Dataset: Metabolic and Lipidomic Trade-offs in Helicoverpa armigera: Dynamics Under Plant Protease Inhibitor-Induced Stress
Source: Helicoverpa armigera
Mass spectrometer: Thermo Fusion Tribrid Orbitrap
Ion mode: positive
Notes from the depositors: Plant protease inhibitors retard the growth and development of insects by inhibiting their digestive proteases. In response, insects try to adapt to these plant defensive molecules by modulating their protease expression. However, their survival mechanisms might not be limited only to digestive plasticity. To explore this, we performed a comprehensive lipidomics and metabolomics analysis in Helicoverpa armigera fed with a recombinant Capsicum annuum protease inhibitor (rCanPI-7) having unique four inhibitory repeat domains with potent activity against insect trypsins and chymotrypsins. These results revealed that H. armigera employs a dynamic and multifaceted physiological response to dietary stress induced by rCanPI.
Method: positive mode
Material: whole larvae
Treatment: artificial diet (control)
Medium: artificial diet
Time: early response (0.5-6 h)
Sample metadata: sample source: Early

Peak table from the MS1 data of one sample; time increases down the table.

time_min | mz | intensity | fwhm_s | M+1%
12.41 | 673.481 | 2.3e5 | 11 | -
12.41 | 1183.056 | 2.2e5 | 29 | 95
12.41 | 583.550 | 1.9e5 | 18 | -
12.41 | 261.221 | 1.7e5 | 18 | -
12.41 | 571.470 | 1.2e5 | 9 | -
12.41 | 406.329 | 8.4e4 | 7 | -
12.44 | 693.564 | 8.6e5 | 17 | -
12.44 | 689.612 | 7.6e5 | 15 | 25
12.44 | 562.556 | 6.6e5 | 13 | 31
12.44 | 782.651 | 5.4e5 | 9 | 46
12.44 | 683.523 | 2.3e5 | 9 | -
12.44 | 856.683 | 2.1e5 | 9 | -
12.44 | 844.688 | 1.2e5 | 11 | -
12.44 | 295.227 | 7.7e4 | 9 | -
12.47 | 684.204 | 5.0e5 | 11 | 55
12.47 | 800.660 | 3.3e5 | 11 | 50
12.47 | 712.609 | 7.9e4 | 13 | -
12.50 | 808.666 | 4.6e5 | 11 | 62
12.50 | 480.514 | 2.4e5 | 11 | 41
12.50 | 569.514 | 1.9e5 | 9 | -
12.50 | 874.787 | 1.4e5 | 22 | -
12.50 | 614.536 | 1.3e5 | 13 | -
12.50 | 710.629 | 1.1e5 | 11 | -
12.50 | 706.575 | 7.6e4 | 13 | -
12.54 | 633.486 | 6.9e5 | 13 | 37
12.54 | 1181.064 | 6.3e5 | 11 | 77
12.54 | 685.499 | 5.5e5 | 13 | 36
12.54 | 826.633 | 4.3e5 | 10 | -
12.54 | 754.656 | 3.5e5 | 11 | -
12.54 | 876.730 | 3.4e5 | 18 | -
12.54 | 955.773 | 3.0e5 | 17 | -
12.54 | 780.672 | 2.6e5 | 10 | -
12.54 | 548.504 | 2.4e5 | 11 | -
12.54 | 566.524 | 1.8e5 | 25 | -
12.54 | 570.458 | 1.5e5 | 68 | -
12.54 | 895.741 | 1.5e5 | 11 | -
12.54 | 925.790 | 1.3e5 | 26 | -
12.54 | 850.714 | 1.2e5 | 24 | -
12.54 | 429.373 | 1.2e5 | 22 | -
12.54 | 880.751 | 1.0e5 | 19 | -
12.57 | 711.515 | 5.3e5 | 13 | 46
12.57 | 822.598 | 4.9e5 | 36 | -
12.57 | 341.305 | 4.9e5 | 13 | 23
12.57 | 726.625 | 1.9e5 | 11 | -
12.57 | 311.185 | 1.1e5 | 29 | -
12.57 | 894.738 | 9.7e4 | 17 | -
12.57 | 468.390 | 9.1e4 | 13 | -
12.60 | 582.583 | 7.6e5 | 13 | 38
12.60 | 669.544 | 4.4e5 | 13 | -
12.60 | 931.701 | 3.3e5 | 20 | -
12.60 | 584.474 | 9.3e4 | 17 | -
12.60 | 635.578 | 9.1e4 | 9 | -
12.63 | 752.641 | 2.8e5 | 17 | 48
12.63 | 908.784 | 1.2e5 | 9 | -
12.66 | 668.619 | 7.3e5 | 11 | 42
12.66 | 588.572 | 3.4e5 | 11 | -
12.66 | 656.619 | 2.1e5 | 11 | -
12.66 | 802.676 | 1.7e5 | 9 | -
12.66 | 667.570 | 1.5e5 | 13 | -
12.66 | 307.263 | 1.3e5 | 11 | -
12.66 | 540.447 | 1.3e5 | 22 | -
12.66 | 636.591 | 1.2e5 | 13 | -
12.66 | 281.247 | 1.2e5 | 24 | -
12.66 | 916.761 | 1.1e5 | 41 | -
12.66 | 850.555 | 1.0e5 | 20 | -
12.69 | 624.593 | 1.0e6 | 11 | 45
12.69 | 1021.796 | 4.1e5 | 11 | 83
12.69 | 197.153 | 3.9e5 | 16 | -
12.69 | 606.583 | 3.7e5 | 11 | 61
12.69 | 995.780 | 2.9e5 | 11 | 61
12.69 | 925.712 | 2.6e5 | 17 | 68
12.69 | 978.753 | 2.5e5 | 13 | 65
12.69 | 1004.768 | 2.4e5 | 9 | -
12.69 | 823.603 | 2.4e5 | 42 | -
12.69 | 658.575 | 2.4e5 | 11 | 52
12.69 | 666.568 | 2.1e5 | 15 | -
12.69 | 634.575 | 1.9e5 | 16 | -
12.69 | 802.570 | 1.8e5 | 20 | 66
12.69 | 646.575 | 1.7e5 | 11 | -
12.69 | 811.628 | 1.7e5 | 16 | -
12.69 | 828.650 | 1.5e5 | 13 | -
12.69 | 783.611 | 1.3e5 | 16 | -
12.69 | 969.787 | 1.2e5 | 17 | -
12.72 | 788.582 | 9.1e5 | 18 | 48
12.72 | 789.576 | 5.9e5 | 18 | -
12.72 | 832.654 | 5.1e5 | 16 | 45
12.72 | 788.562 | 4.0e5 | 18 | 41
12.72 | 740.640 | 3.0e5 | 16 | 69
12.72 | 827.636 | 1.8e5 | 37 | -
12.72 | 690.602 | 1.3e5 | 16 | -
12.72 | 870.556 | 1.1e5 | 31 | -
12.72 | 622.577 | 1.1e5 | 16 | -
12.72 | 197.406 | 9.4e4 | 16 | -
12.75 | 626.573 | 8.7e5 | 11 | 50
12.75 | 616.564 | 7.8e5 | 15 | 43
12.75 | 631.528 | 4.1e5 | 15 | 46
12.75 | 633.507 | 4.0e5 | 18 | 39
12.75 | 826.573 | 3.1e5 | 13 | 45
12.75 | 782.090 | 2.1e5 | 18 | -
12.75 | 891.749 | 1.2e5 | 43 | -
12.78 | 594.546 | 6.9e5 | 24 | 37
12.78 | 762.646 | 6.3e5 | 11 | -
12.78 | 766.656 | 5.8e5 | 15 | 46
12.78 | 811.101 | 5.2e5 | 15 | -
12.78 | 794.604 | 4.3e5 | 24 | 63
12.78 | 746.606 | 3.4e5 | 13 | 34
12.78 | 823.631 | 3.3e5 | 15 | 49
12.78 | 946.574 | 2.9e5 | 17 | -
12.78 | 788.549 | 2.4e5 | 24 | -
12.78 | 568.530 | 2.4e5 | 24 | 50
12.78 | 796.110 | 2.4e5 | 11 | 65
12.78 | 710.630 | 2.3e5 | 5 | -
12.78 | 197.156 | 2.3e5 | 18 | -
12.78 | 868.558 | 2.0e5 | 15 | -
12.78 | 197.403 | 1.7e5 | 18 | -
12.78 | 795.227 | 1.6e5 | 18 | -
12.78 | 555.354 | 1.6e5 | 63 | -
12.78 | 897.716 | 1.6e5 | 33 | -
12.78 | 824.107 | 1.5e5 | 15 | 66
12.78 | 804.657 | 8.7e4 | 7 | -
12.81 | 800.108 | 4.1e5 | 11 | 24
12.81 | 793.673 | 2.9e5 | 22 | -
12.81 | 659.524 | 2.6e5 | 11 | 55
12.81 | 849.608 | 2.6e5 | 13 | -
12.81 | 810.091 | 2.3e5 | 15 | -
12.81 | 295.263 | 1.9e5 | 22 | -
12.81 | 799.100 | 1.6e5 | 13 | -
12.81 | 284.331 | 1.1e5 | 115 | -
12.81 | 795.101 | 7.9e4 | 13 | -
12.84 | 657.543 | 2.6e5 | 11 | -
12.84 | 723.604 | 7.8e4 | 9 | -
12.87 | 652.588 | 7.4e5 | 15 | 56
12.87 | 668.656 | 6.7e5 | 13 | 45
12.87 | 704.617 | 5.1e5 | 7 | 42
12.87 | 701.548 | 2.8e5 | 7 | 49
12.87 | 354.409 | 2.6e5 | 37 | -
12.87 | 862.629 | 2.4e5 | 17 | 54
12.87 | 797.626 | 2.2e5 | 24 | -
12.87 | 1014.561 | 1.4e5 | 31 | -
12.87 | 599.502 | 1.3e5 | 28 | -
12.87 | 947.577 | 1.1e5 | 22 | -
12.91 | 626.609 | 5.2e5 | 13 | 46
12.91 | 620.598 | 4.4e5 | 13 | 57
12.91 | 957.788 | 4.2e5 | 32 | 56
12.91 | 660.590 | 3.0e5 | 9 | -
12.91 | 768.630 | 3.0e5 | 13 | 71
12.91 | 913.691 | 2.5e5 | 13 | 39
12.91 | 951.705 | 2.2e5 | 33 | 67
12.91 | 305.269 | 1.5e5 | 89 | -
12.91 | 670.635 | 1.5e5 | 9 | -
12.91 | 685.538 | 1.4e5 | 17 | -
12.91 | 652.624 | 1.3e5 | 22 | -
12.91 | 567.535 | 8.3e4 | 11 | -
12.94 | 593.598 | 1.0e6 | 15 | 48
12.94 | 907.701 | 8.1e5 | 19 | 47
12.94 | 716.641 | 7.9e5 | 15 | 45
12.94 | 608.598 | 6.4e5 | 11 | 40
12.94 | 687.515 | 6.2e5 | 15 | 46
12.94 | 602.587 | 5.1e5 | 11 | 50
12.94 | 721.595 | 3.9e5 | 15 | 53
12.94 | 635.501 | 3.3e5 | 11 | 48
12.94 | 597.546 | 3.1e5 | 9 | -
12.94 | 882.719 | 2.2e5 | 13 | 58
12.94 | 339.345 | 1.3e5 | 104 | -
12.94 | 905.606 | 1.2e5 | 26 | -
12.94 | 754.657 | 1.2e5 | 17 | -
12.94 | 852.729 | 1.2e5 | 18 | -
12.94 | 511.829 | 1.0e5 | 51 | -
12.94 | 818.687 | 9.1e4 | 15 | -
12.94 | 956.794 | 8.4e4 | 18 | -
12.94 | 279.159 | 7.9e4 | 20 | -
12.94 | 556.442 | 6.6e4 | 32 | -
12.97 | 791.663 | 8.3e5 | 17 | 71
12.97 | 605.551 | 4.5e5 | 15 | 36
12.97 | 341.305 | 4.4e5 | 13 | 24
12.97 | 623.562 | 2.8e5 | 11 | 41
12.97 | 590.587 | 1.4e5 | 7 | -
12.97 | 677.486 | 1.0e5 | 17 | -
12.97 | 949.690 | 9.9e4 | 20 | -
12.97 | 844.702 | 8.5e4 | 11 | -
12.97 | 312.165 | 8.3e4 | 91 | -
13.00 | 758.223 | 6.5e5 | 11 | 58
13.00 | 922.772 | 5.9e5 | 15 | 54
13.00 | 948.787 | 3.9e5 | 15 | 66
13.00 | 713.531 | 3.0e5 | 11 | 51
13.00 | 980.769 | 2.5e5 | 9 | 60
13.03 | 784.622 | 9.9e5 | 11 | 56
13.03 | 880.762 | 8.5e5 | 36 | -
13.03 | 877.729 | 7.1e5 | 11 | -
13.03 | 338.342 | 5.6e5 | 125 | -
13.03 | 642.568 | 5.0e5 | 11 | 36
13.03 | 784.683 | 3.6e5 | 9 | 50
13.03 | 1023.811 | 3.1e5 | 11 | 52
13.03 | 904.602 | 2.8e5 | 24 | -
13.03 | 997.795 | 2.7e5 | 13 | 74
13.03 | 661.518 | 2.5e5 | 11 | 51
13.03 | 782.604 | 2.2e5 | 13 | -
13.03 | 918.776 | 2.1e5 | 24 | 55
13.03 | 892.761 | 2.1e5 | 32 | 58
13.03 | 698.255 | 2.0e5 | 9 | 46
13.03 | 755.503 | 1.9e5 | 15 | 41
13.03 | 706.599 | 1.8e5 | 13 | -
13.03 | 890.745 | 1.8e5 | 43 | -
13.03 | 406.329 | 1.7e5 | 41 | -
13.03 | 940.782 | 1.6e5 | 7 | -
13.03 | 391.284 | 1.5e5 | 70 | -
13.03 | 780.673 | 1.3e5 | 19 | 52
13.03 | 928.733 | 1.2e5 | 17 | -
13.03 | 622.577 | 1.1e5 | 13 | -
13.03 | 806.687 | 1.1e5 | 13 | 69
13.03 | 632.597 | 1.1e5 | 26 | -
13.03 | 924.733 | 1.1e5 | 22 | -
13.03 | 976.819 | 9.5e4 | 13 | 80
13.03 | 851.715 | 8.8e4 | 17 | -
13.06 | 832.703 | 4.2e5 | 15 | 55
13.06 | 668.584 | 2.6e5 | 13 | 48
13.06 | 1006.784 | 1.8e5 | 11 | 65
13.06 | 692.655 | 1.2e5 | 7 | -
13.06 | 894.777 | 1.1e5 | 26 | -
13.06 | 297.242 | 9.7e4 | 87 | -
13.06 | 687.533 | 8.9e4 | 19 | -
13.06 | 972.590 | 8.5e4 | 17 | -
13.06 | 353.232 | 7.7e4 | 89 | -
13.06 | 682.488 | 7.5e4 | 11 | -
13.09 | 640.624 | 9.8e5 | 11 | 39
13.09 | 610.614 | 4.9e5 | 11 | 41
13.09 | 596.562 | 2.5e5 | 25 | 34
13.09 | 953.720 | 2.4e5 | 26 | 67
13.09 | 692.620 | 2.3e5 | 17 | 68
13.09 | 1030.658 | 1.2e5 | 7 | -
13.09 | 784.640 | 1.1e5 | 17 | -
13.09 | 858.669 | 1.0e5 | 20 | -
13.09 | 837.657 | 9.0e4 | 17 | -
13.09 | 1057.677 | 7.7e4 | 7 | -
13.09 | 1061.629 | 7.7e4 | 9 | -
13.09 | 805.555 | 7.4e4 | 15 | -
13.09 | 654.640 | 7.1e4 | 21 | -
13.12 | 858.719 | 8.4e5 | 23 | 54
13.12 | 628.375 | 3.8e5 | 13 | 34
13.12 | 863.674 | 3.3e5 | 15 | 53
13.12 | 666.639 | 3.3e5 | 23 | -
13.12 | 684.651 | 2.7e5 | 11 | 49
13.12 | 662.606 | 2.0e5 | 13 | -
13.12 | 582.546 | 1.5e5 | 23 | -
13.12 | 923.733 | 1.5e5 | 13 | -
13.12 | 607.567 | 1.2e5 | 7 | -
13.12 | 918.570 | 1.0e5 | 7 | -
13.12 | 917.764 | 7.7e4 | 11 | -
13.15 | 959.804 | 5.7e5 | 28 | 51
13.15 | 644.596 | 2.1e5 | 11 | 37
13.15 | 696.651 | 1.9e5 | 11 | -
13.18 | 798.638 | 9.8e5 | 61 | 57
13.18 | 883.701 | 4.1e5 | 15 | 68
13.18 | 825.645 | 2.2e5 | 19 | 55
13.18 | 927.706 | 1.8e5 | 28 | -
13.18 | 925.747 | 1.2e5 | 26 | -
13.18 | 794.688 | 1.2e5 | 17 | -
13.18 | 768.673 | 1.1e5 | 13 | -
13.18 | 608.561 | 8.9e4 | 10 | -
13.18 | 688.623 | 6.6e4 | 15 | -
13.22 | 878.746 | 8.8e5 | 21 | -
13.22 | 661.538 | 7.3e5 | 19 | 44
13.22 | 889.690 | 5.7e5 | 15 | 52
13.22 | 776.618 | 4.9e5 | 30 | 50
13.22 | 931.679 | 3.2e5 | 13 | 66
13.22 | 654.604 | 3.1e5 | 11 | 38
13.22 | 786.637 | 3.0e5 | 26 | 53
13.22 | 824.614 | 2.4e5 | 17 | 55
13.22 | 744.593 | 2.0e5 | 15 | -
13.22 | 795.635 | 1.8e5 | 17 | -
13.22 | 925.690 | 1.6e5 | 30 | 58
13.22 | 677.512 | 1.1e5 | 8 | -
13.22 | 665.461 | 8.9e4 | 65 | -
13.22 | 540.447 | 8.1e4 | 67 | -
13.25 | 672.593 | 3.5e5 | 11 | 45
13.25 | 887.731 | 2.9e5 | 10 | -
13.25 | 703.563 | 1.5e5 | 8 | -
13.25 | 963.764 | 9.3e4 | 39 | -
13.25 | 226.951 | 8.2e4 | 12 | -
13.25 | 685.436 | 8.2e4 | 15 | -
13.28 | 698.609 | 8.3e5 | 11 | 44
13.28 | 885.716 | 4.6e5 | 36 | 52
13.28 | 687.554 | 3.8e5 | 11 | 48
13.28 | 788.660 | 1.5e5 | 17 | -
13.28 | 955.734 | 9.8e4 | 21 | -
13.28 | 648.430 | 9.5e4 | 10 | -
13.28 | 650.609 | 8.2e4 | 23 | -
13.28 | 866.665 | 7.8e4 | 11 | -
13.28 | 827.713 | 6.5e4 | 11 | -
13.31 | 958.809 | 2.2e5 | 52 | -
13.31 | 680.619 | 1.7e5 | 15 | -
13.31 | 738.661 | 1.6e5 | 13 | -
13.31 | 646.613 | 1.3e5 | 19 | -
13.31 | 928.709 | 1.3e5 | 25 | 82
13.31 | 999.811 | 1.2e5 | 13 | -
13.31 | 982.783 | 1.1e5 | 13 | 65
13.31 | 910.697 | 1.1e5 | 11 | -
13.31 | 820.703 | 9.3e4 | 19 | -
13.31 | 851.674 | 7.2e4 | 11 | -
13.31 | 648.629 | 6.0e4 | 15 | -
13.35 | 708.614 | 6.5e5 | 15 | 55
13.35 | 881.764 | 5.5e5 | 47 | 68
13.35 | 853.729 | 4.7e5 | 11 | 55
13.35 | 846.719 | 2.6e5 | 17 | 50
13.35 | 835.601 | 2.5e5 | 10 | -
13.35 | 384.347 | 2.0e5 | 100 | -
13.35 | 807.636 | 1.3e5 | 19 | -
13.35 | 724.625 | 1.2e5 | 23 | -
13.35 | 676.661 | 1.2e5 | 13 | 50
13.35 | 856.704 | 1.1e5 | 19 | 64
13.35 | 796.639 | 1.1e5 | 17 | -
13.35 | 1008.798 | 1.1e5 | 19 | -
13.35 | 710.666 | 1.1e5 | 9 | -
13.35 | 713.570 | 1.0e5 | 10 | -
13.35 | 870.755 | 7.9e4 | 10 | -
13.35 | 698.667 | 6.9e4 | 11 | -
13.35 | 299.258 | 6.5e4 | 10 | -
13.35 | 452.395 | 6.2e4 | 15 | -
13.35 | 371.316 | 6.1e4 | 21 | -
13.35 | 896.771 | 5.9e4 | 11 | -
13.35 | 946.808 | 5.4e4 | 13 | -
13.35 | 702.864 | 5.0e4 | 24 | -
13.38 | 832.241 | 7.5e5 | 11 | 72
13.38 | 805.680 | 6.9e5 | 19 | 53
13.38 | 715.547 | 5.7e5 | 11 | 39
13.38 | 819.627 | 4.9e5 | 7 | 57
13.38 | 898.750 | 4.2e5 | 15 | 58
13.38 | 877.690 | 3.8e5 | 11 | 52
13.38 | 961.824 | 3.5e5 | 32 | -
13.38 | 839.675 | 3.5e5 | 13 | 43
13.38 | 808.704 | 3.1e5 | 11 | 64
13.38 | 920.791 | 2.1e5 | 36 | 73
13.38 | 783.535 | 2.1e5 | 9 | 33
13.38 | 773.276 | 1.5e5 | 13 | 50
13.38 | 965.779 | 1.2e5 | 35 | -
13.38 | 669.659 | 1.0e5 | 15 | -
13.38 | 636.630 | 1.0e5 | 13 | -
13.38 | 903.707 | 1.0e5 | 17 | 59
13.38 | 1032.674 | 8.5e4 | 13 | -
13.38 | 964.767 | 7.2e4 | 19 | -
13.38 | 682.488 | 6.6e4 | 30 | -
13.41 | 696.614 | 1.9e5 | 17 | -
13.41 | 843.708 | 1.2e5 | 17 | 86
13.41 | 705.518 | 1.1e5 | 9 | -
13.41 | 663.533 | 1.0e5 | 9 | -
13.41 | 622.577 | 4.9e4 | 13 | -
13.44 | 673.575 | 3.5e5 | 9 | 44
13.44 | 670.599 | 3.3e5 | 17 | 60
13.44 | 802.671 | 2.2e5 | 9 | -
13.44 | 881.665 | 1.5e5 | 7 | 78
13.44 | 1025.826 | 1.0e5 | 17 | -
13.44 | 829.680 | 9.1e4 | 22 | -
13.44 | 279.159 | 8.9e4 | 65 | -
13.44 | 854.664 | 6.9e4 | 17 | -
13.44 | 722.630 | 6.9e4 | 13 | -
13.44 | 533.843 | 6.4e4 | 47 | -
13.47 | 869.724 | 9.8e5 | 17 | 58
13.47 | 828.648 | 6.9e5 | 32 | 67
13.47 | 226.952 | 7.9e4 | 48 | -
13.47 | 628.500 | 7.3e4 | 46 | -
13.47 | 468.390 | 6.8e4 | 41 | -
13.47 | 740.523 | 5.9e4 | 28 | -
13.47 | 489.816 | 5.9e4 | 26 | -
13.50 | 694.635 | 9.5e5 | 13 | 42
13.50 | 775.670 | 6.8e5 | 17 | 55
13.50 | 1050.845 | 3.5e5 | 11 | 61
13.50 | 882.721 | 2.6e5 | 11 | 68
13.50 | 926.781 | 2.4e5 | 18 | 74
13.50 | 228.190 | 2.4e5 | 11 | -
13.50 | 954.789 | 2.3e5 | 15 | 87
13.50 | 953.793 | 2.3e5 | 9 | -
13.50 | 907.680 | 2.2e5 | 17 | 50
13.50 | 911.808 | 1.6e5 | 26 | -
13.50 | 922.806 | 1.6e5 | 15 | -
13.50 | 228.440 | 1.6e5 | 11 | -
13.50 | 228.194 | 1.5e5 | 11 | -
13.50 | 853.691 | 1.4e5 | 18 | -
13.50 | 526.432 | 1.3e5 | 78 | -
13.50 | 614.485 | 1.3e5 | 61 | -
13.50 | 228.444 | 1.1e5 | 7 | -
13.50 | 295.227 | 1.1e5 | 69 | -
13.50 | 566.889 | 1.0e5 | 54 | -
13.50 | 830.686 | 9.8e4 | 20 | -
13.50 | 729.592 | 8.6e4 | 9 | -
13.50 | 716.523 | 7.9e4 | 19 | -
13.50 | 748.645 | 7.6e4 | 15 | -
13.50 | 680.656 | 7.3e4 | 17 | -
13.50 | 429.089 | 7.3e4 | 30 | -
13.50 | 316.212 | 7.0e4 | 11 | -
13.50 | 624.848 | 6.8e4 | 15 | -
13.50 | 392.288 | 6.4e4 | 23 | -
13.50 | 1054.700 | 6.2e4 | 7 | -
13.50 | 833.743 | 5.8e4 | 13 | -
13.50 | 624.593 | 5.7e4 | 15 | -
13.50 | 796.703 | 5.6e4 | 17 | -
13.53 | 912.723 | 5.5e5 | 9 | -
13.53 | 764.656 | 5.2e5 | 11 | 63
13.53 | 985.709 | 1.9e5 | 13 | 71
13.53 | 917.677 | 9.6e4 | 7 | -
13.53 | 975.680 | 9.5e4 | 9 | -
